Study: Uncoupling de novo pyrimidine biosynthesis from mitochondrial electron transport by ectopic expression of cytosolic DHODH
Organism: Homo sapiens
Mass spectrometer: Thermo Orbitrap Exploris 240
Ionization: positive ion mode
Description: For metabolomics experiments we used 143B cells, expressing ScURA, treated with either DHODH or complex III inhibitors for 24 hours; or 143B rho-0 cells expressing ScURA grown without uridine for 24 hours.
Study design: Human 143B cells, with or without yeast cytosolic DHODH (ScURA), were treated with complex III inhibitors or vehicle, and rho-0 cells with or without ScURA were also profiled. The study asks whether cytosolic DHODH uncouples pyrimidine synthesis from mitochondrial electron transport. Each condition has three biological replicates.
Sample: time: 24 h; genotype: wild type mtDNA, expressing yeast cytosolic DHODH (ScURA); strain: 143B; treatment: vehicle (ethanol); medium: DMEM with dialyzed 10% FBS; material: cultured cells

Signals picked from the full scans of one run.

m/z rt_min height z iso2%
259.093 9.73 8.8e4 - -
300.892 9.73 6.8e4 - -
659.517 9.73 6.5e4 - -
779.337 9.75 3.7e5 - -
234.077 9.75 2.9e5 - -
659.903 9.75 1.7e5 - -
218.984 9.75 1.3e5 - -
744.498 9.75 1.3e5 - -
299.085 9.75 6.9e4 - -
142.948 9.77 4.1e5 - -
164.930 9.77 1.9e5 - -
819.048 9.77 8.1e4 - -
818.947 9.77 6.4e4 - -
217.950 9.77 6.4e4 - -
220.935 9.78 2.4e5 - -
590.090 9.78 1.3e5 - -
318.912 9.78 7.5e4 - -
285.069 9.80 1.1e5 - -
203.007 9.80 9.1e4 - -
340.894 9.80 8.3e4 - -
744.407 9.80 7.3e4 - -
263.087 9.81 3.7e5 1 -
262.898 9.81 6.4e4 - -
271.054 9.84 3.1e5 - -
245.077 9.84 1.2e5 - -
188.116 9.84 7.0e4 - -
249.072 9.86 9.5e5 1 -
203.150 9.86 3.4e5 - -
744.772 9.86 2.2e5 - -
745.045 9.86 8.9e4 - -
713.309 9.86 7.5e4 - -
779.793 9.88 4.8e5 - -
714.393 9.88 3.2e5 - -
779.246 9.88 1.5e5 - -
659.980 9.88 1.3e5 - -
100.112 9.88 1.2e5 - -
857.170 9.88 1.2e5 - -
714.309 9.88 1.1e5 - -
819.248 9.88 8.5e4 - -
779.519 9.89 6.8e5 - -
779.611 9.89 6.4e5 - -
744.680 9.89 2.1e5 - -
626.906 9.89 7.6e4 - -
528.928 9.89 7.4e4 - -
620.900 9.89 7.0e4 - -
714.560 9.91 1.1e6 3 -
779.702 9.91 5.7e5 - -
212.099 9.91 1.9e5 - -
744.589 9.91 1.8e5 - -
604.922 9.91 1.3e5 1 -
660.057 9.91 1.3e5 - -
682.923 9.91 1.2e5 - -
364.203 9.91 1.0e5 - -
213.095 9.91 9.3e4 - -
388.181 9.91 6.9e4 - -
714.476 9.92 6.6e5 3 -
528.940 9.92 4.1e5 1 -
857.471 9.92 2.2e5 - -
857.370 9.92 2.1e5 2 -
524.956 9.92 2.0e5 1 -
563.950 9.92 2.0e5 - -
660.940 9.92 1.9e5 - -
841.701 9.92 7.0e4 - -
506.946 9.94 3.4e5 1 13
523.972 9.94 2.4e5 1 13
547.972 9.94 2.1e5 1 13
857.571 9.94 2.0e5 - -
659.671 9.94 1.5e5 - -
780.157 9.94 1.4e5 - -
530.034 9.94 1.3e5 - -
474.992 9.94 1.2e5 - -
212.089 9.94 1.0e5 - -
522.933 9.94 8.2e4 - -
715.311 9.94 6.7e4 - -
714.978 9.95 6.1e5 - -
277.032 9.95 4.4e5 - -
779.884 9.95 3.9e5 - -
779.975 9.95 1.9e5 - -
142.939 9.95 1.4e5 - -
857.771 9.95 1.4e5 - -
97.028 9.95 1.3e5 - -
744.954 9.95 1.2e5 - -
294.058 9.95 1.1e5 - -
212.102 9.95 9.7e4 - -
778.028 9.95 8.9e4 - -
742.990 9.95 7.0e4 - -
761.001 9.95 6.8e4 - -
857.972 9.95 6.3e4 - -
299.014 9.97 6.7e5 1 -
779.428 9.97 6.3e5 - -
322.090 9.97 1.6e5 - -
782.985 9.97 1.2e5 - -
418.963 9.97 1.2e5 - -
212.089 9.97 8.7e4 - -
688.056 9.97 8.2e4 - -
621.939 9.97 7.3e4 - -
744.863 9.99 1.7e5 - -
262.888 9.99 7.2e4 - -
659.825 10.00 1.8e5 - -
444.032 10.03 7.9e5 1 -
